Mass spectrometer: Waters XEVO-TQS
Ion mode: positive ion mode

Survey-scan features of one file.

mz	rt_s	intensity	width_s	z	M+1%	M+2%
61.329	81	2.1e6	22	-	-	-
217.181	81	1.9e6	19	-	-	-
120.534	81	1.8e6	53	-	-	-
110.933	82	3.1e6	21	-	-	-
118.934	82	2.9e6	31	-	-	-
108.757	82	2.8e6	11	-	-	-
142.871	82	2.0e6	8	-	-	-
257.121	82	1.9e6	6	-	-	-
173.978	82	1.9e6	20	-	-	-
282.979	82	1.5e6	10	-	-	-
108.885	83	3.5e6	7	-	-	-
108.821	83	3.4e6	8	-	-	-
109.013	83	3.3e6	11	-	-	-
160.089	83	3.3e6	58	-	-	-
109.205	83	2.7e6	5	-	-	-
159.385	83	2.4e6	101	-	-	-
108.949	83	2.3e6	7	-	-	-
177.882	83	2.3e6	43	-	-	-
108.693	83	2.1e6	8	-	-	-
108.629	83	2.1e6	6	-	-	-
181.146	83	2.1e6	10	-	-	-
139.607	83	2.0e6	48	-	-	-
174.362	83	2.0e6	9	-	-	-
146.968	83	1.8e6	15	-	-	-
147.224	83	1.8e6	8	-	-	-
108.501	83	1.7e6	6	-	-	-
143.191	83	1.6e6	18	-	-	-
194.908	83	1.6e6	28	-	-	-
122.198	84	2.5e6	34	-	-	-
178.010	84	2.4e6	32	-	-	-
110.677	84	2.4e6	7	-	-	-
183.579	84	1.4e6	6	-	-	-
192.091	85	3.1e6	33	-	-	-
138.711	85	2.6e6	83	-	-	-
121.046	85	2.3e6	35	-	-	-
192.731	85	1.3e6	10	-	-	-
177.562	86	2.8e6	6	-	-	-
256.993	86	2.7e6	77	-	-	-
110.741	86	2.4e6	73	-	-	-
162.137	86	2.1e6	43	-	-	-
176.218	87	2.8e6	27	-	-	-
194.524	87	2.0e6	16	-	-	-
121.558	87	1.7e6	8	-	-	-
117.333	87	1.7e6	6	-	-	-
163.289	87	1.5e6	10	-	-	-
142.423	87	1.5e6	12	-	-	-
256.545	88	2.4e6	23	-	-	-
174.042	88	2.4e6	45	-	-	-
162.201	88	1.6e6	21	-	-	-
177.946	89	2.2e6	22	-	-	-
146.904	89	2.1e6	8	-	-	-
139.799	89	1.8e6	10	-	-	-
138.647	89	1.7e6	8	-	-	-
161.945	90	2.8e6	47	-	-	-
256.929	90	2.0e6	28	-	-	-
121.622	90	2.0e6	25	-	-	-
142.487	90	1.9e6	9	-	-	-
162.329	90	1.4e6	6	-	-	-
137.495	91	3.2e6	45	-	-	-
178.778	91	2.7e6	6	-	-	-
183.771	91	2.0e6	9	-	-	-
61.329	91	1.9e6	11	-	-	-
161.689	91	1.7e6	12	-	-	-
131.671	91	1.5e6	14	-	-	-
139.543	92	2.0e6	17	-	-	-
139.671	92	2.0e6	11	-	-	-
137.431	93	2.9e6	8	-	-	-
218.333	93	2.8e6	34	-	-	-
192.219	93	2.5e6	35	-	-	-
138.775	93	2.4e6	8	-	-	-
256.417	93	2.2e6	14	-	-	-
143.191	93	2.1e6	8	-	-	-
118.870	93	2.1e6	16	-	-	-
138.391	93	1.4e6	5	-	-	-
131.799	93	1.4e6	7	-	-	-
121.942	94	2.6e6	22	-	-	-
174.106	94	2.6e6	14	-	-	-
119.446	94	2.5e6	47	-	-	-
179.034	94	2.4e6	11	-	-	-
149.464	94	2.4e6	21	-	-	-
138.199	94	2.3e6	92	-	-	-
139.927	94	2.2e6	18	-	-	-
110.677	94	2.1e6	18	-	-	-
184.219	94	1.6e6	9	-	-	-
159.961	95	3.4e6	6	-	-	-
174.362	95	2.7e6	8	-	-	-
161.433	95	2.4e6	84	-	-	-
162.073	95	2.3e6	60	-	-	-
279.330	95	2.2e6	22	-	-	-
129.814	95	2.2e6	21	-	-	-
192.283	95	2.0e6	10	-	-	-
192.603	95	2.0e6	6	-	-	-
139.991	95	1.7e6	7	-	-	-
115.797	95	1.7e6	12	-	-	-
179.098	95	1.5e6	22	-	-	-
177.690	95	1.2e6	9	-	-	-
118.678	96	2.4e6	13	-	-	-
178.906	96	2.3e6	16	-	-	-
143.063	96	2.1e6	37	-	-	-
133.975	96	2.1e6	18	-	-	-
256.353	96	1.9e6	10	-	-	-
146.520	96	1.8e6	13	-	-	-
173.978	96	1.6e6	11	-	-	-
138.007	97	3.5e6	6	-	-	-
160.345	97	3.2e6	25	-	-	-
119.126	97	2.1e6	43	-	-	-
217.181	97	1.7e6	21	-	-	-
142.679	98	2.9e6	21	-	-	-
142.551	98	2.5e6	43	-	-	-
177.754	98	2.1e6	23	-	-	-
132.439	98	2.0e6	28	-	-	-
283.107	98	1.6e6	9	-	-	-
178.138	98	1.4e6	6	-	-	-
116.309	99	2.8e6	110	-	-	-
175.322	99	2.1e6	27	-	-	-
178.074	99	2.0e6	29	-	-	-
163.865	99	1.8e6	17	-	-	-
194.972	99	1.6e6	11	-	-	-
138.583	99	1.5e6	8	-	-	-
173.850	99	1.5e6	8	-	-	-
173.786	99	1.4e6	13	-	-	-
120.278	100	2.4e6	88	-	-	-
120.662	100	2.1e6	18	-	-	-
226.526	100	1.9e6	14	-	-	-
176.282	100	1.8e6	19	-	-	-
131.863	100	1.8e6	7	-	-	-
217.629	100	1.7e6	12	-	-	-
138.647	100	1.6e6	22	-	-	-
120.534	100	1.3e6	6	-	-	-
227.294	101	2.2e6	12	-	-	-
111.189	101	2.0e6	63	-	-	-
190.363	101	2.0e6	22	-	-	-
139.543	101	1.2e6	7	-	-	-
120.598	102	2.0e6	16	-	-	-
139.351	102	1.3e6	13	-	-	-
150.296	103	2.7e6	17	-	-	-
191.451	103	2.3e6	18	-	-	-
178.778	103	2.0e6	22	-	-	-
191.387	103	2.0e6	7	-	-	-
159.449	103	2.0e6	12	-	-	-
143.255	103	1.9e6	6	-	-	-
173.658	103	1.8e6	13	-	-	-
129.622	103	1.6e6	8	-	-	-
164.057	103	1.4e6	11	-	-	-
203.228	104	3.1e6	39	-	-	-
216.541	104	2.6e6	19	-	-	-
219.294	104	2.4e6	36	-	-	-
142.487	104	2.1e6	7	-	-	-
161.625	104	2.0e6	34	-	-	-
177.818	104	1.8e6	12	-	-	-
148.312	104	1.7e6	14	-	-	-
218.077	104	1.7e6	15	-	-	-
140.119	104	1.4e6	9	-	-	-
138.967	105	2.2e6	124	-	-	-
142.871	105	2.2e6	17	-	-	-
184.027	105	2.1e6	6	-	-	-
120.918	105	2.1e6	39	-	-	-
162.137	105	1.9e6	24	-	-	-
129.750	105	1.6e6	8	-	-	-
179.034	105	1.5e6	9	-	-	-
173.722	106	2.6e6	24	-	-	-
162.009	106	2.6e6	29	-	-	-
217.117	106	2.5e6	96	-	-	-
161.753	106	2.4e6	45	-	-	-
121.814	106	2.4e6	17	-	-	-
183.963	106	2.3e6	42	-	-	-
159.577	106	2.1e6	30	-	-	-
227.358	106	2.0e6	7	-	-	-
118.998	106	1.8e6	10	-	-	-
191.323	106	1.7e6	10	-	-	-
173.594	106	1.4e6	9	-	-	-
181.018	107	2.8e6	80	-	-	-
161.817	107	2.5e6	96	-	-	-
191.579	107	2.4e6	45	-	-	-
256.417	107	2.3e6	22	-	-	-
149.656	107	2.2e6	25	-	-	-
183.579	107	1.9e6	6	-	-	-
174.170	107	1.4e6	16	-	-	-
142.807	108	3.0e6	29	-	-	-
256.481	108	2.5e6	29	-	-	-
191.515	108	2.3e6	24	-	-	-
143.127	108	2.0e6	30	-	-	-
147.032	108	1.8e6	13	-	-	-
174.234	108	1.8e6	5	-	-	-
122.262	108	1.7e6	11	-	-	-
139.735	108	1.6e6	18	-	-	-
194.780	108	1.6e6	7	-	-	-
217.757	108	1.6e6	23	-	-	-
160.153	108	1.5e6	13	-	-	-
121.174	109	2.3e6	22	-	-	-
149.464	109	1.8e6	6	-	-	-
180.506	109	1.8e6	21	-	-	-
163.289	109	1.7e6	10	-	-	-
133.783	109	1.5e6	8	-	-	-
115.861	109	1.2e6	6	-	-	-
121.110	110	2.9e6	39	-	-	-
121.622	110	2.8e6	19	-	-	-
256.865	110	2.4e6	18	-	-	-
177.562	110	2.2e6	6	-	-	-
139.479	110	1.7e6	5	-	-	-
